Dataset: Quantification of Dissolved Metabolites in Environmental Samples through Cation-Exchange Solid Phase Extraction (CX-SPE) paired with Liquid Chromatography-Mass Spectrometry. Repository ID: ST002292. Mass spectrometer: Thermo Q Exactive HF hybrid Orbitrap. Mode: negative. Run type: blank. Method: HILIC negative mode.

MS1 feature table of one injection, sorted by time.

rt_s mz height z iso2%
283 191.094 1.3e5 - -
283 204.089 1.3e5 - -
283 158.046 1.3e5 - -
283 135.056 1.2e5 - -
283 227.105 1.2e5 - -
283 155.035 1.1e5 - -
283 188.094 1.1e5 - -
283 201.078 1.1e5 - -
283 203.093 1.1e5 - -
283 169.052 1.1e5 - -
283 237.090 1.1e5 - -
283 142.040 1.0e5 - -
283 174.067 1.0e5 - -
283 115.029 1.0e5 - -
283 147.031 9.8e4 - -
283 229.084 9.3e4 - -
283 146.046 9.1e4 - -
283 158.072 8.7e4 - -
283 230.105 8.2e4 - -
283 176.082 8.1e4 - -
283 122.071 8.1e4 - -
283 201.089 7.6e4 - -
283 211.074 7.5e4 - -
283 243.100 7.3e4 - -
283 242.105 7.1e4 - -
283 117.020 6.7e4 - -
283 218.105 6.5e4 - -
283 182.047 6.2e4 - -
283 191.057 6.2e4 - -
283 179.057 6.1e4 - -
283 197.083 6.1e4 - -
283 61.004 6.0e4 - -
283 135.030 6.0e4 - -
283 251.105 5.8e4 - -
283 223.074 5.8e4 - -
283 241.085 5.8e4 - -
283 215.093 5.7e4 - -
283 205.073 5.6e4 - -
283 188.082 5.4e4 - -
283 119.036 5.4e4 - -
283 78.973 5.3e4 - -
283 176.094 5.1e4 - -
283 187.098 5.0e4 - -
283 149.071 4.7e4 - -
283 257.116 4.6e4 - -
283 96.044 4.5e4 - -
283 254.104 4.3e4 - -
284 66.009 3.3e5 - -
284 111.055 3.1e5 - -
284 123.067 3.0e5 - -
284 177.078 2.9e5 - -
284 162.067 2.7e5 - -
284 135.067 2.7e5 - -
284 108.056 2.7e5 - -
284 96.056 2.6e5 - -
284 138.066 2.5e5 - -
284 198.078 2.5e5 - -
284 134.071 2.4e5 - -
284 149.046 2.2e5 - -
284 161.083 2.1e5 - -
284 67.029 1.9e5 - -
284 189.078 1.9e5 - -
284 97.040 1.9e5 - -
284 184.062 1.8e5 - -
284 202.073 1.8e5 - -
284 108.019 1.5e5 - -
284 104.024 1.5e5 - -
284 173.046 1.4e5 - -
284 119.061 1.4e5 - -
284 161.046 1.3e5 - -
284 79.029 1.3e5 - -
284 119.024 1.2e5 - -
284 148.062 1.1e5 - -
284 94.040 1.1e5 - -
284 185.046 1.0e5 - -
284 228.089 1.0e5 - -
284 164.082 9.3e4 - -
284 151.062 9.2e4 - -
284 137.046 9.1e4 - -
284 199.073 9.0e4 - -
284 188.057 8.9e4 - -
284 165.077 8.7e4 - -
284 84.019 8.2e4 - -
284 95.060 8.0e4 - -
284 255.100 8.0e4 - -
284 187.073 7.8e4 - -
284 149.083 6.5e4 - -
284 139.050 6.1e4 - -
284 140.046 5.7e4 - -
284 176.057 5.5e4 - -
284 184.051 4.9e4 - -
284 61.036 7.8e4 - -
284 229.001 5.6e4 - -
284 219.992 4.4e4 - -
285 167.053 1.3e5 - -
286 326.188 4.5e4 - -
286 100.960 4.2e4 - -
287 281.249 5.8e4 - -
288 156.988 9.1e4 - -
288 172.121 4.1e4 - -
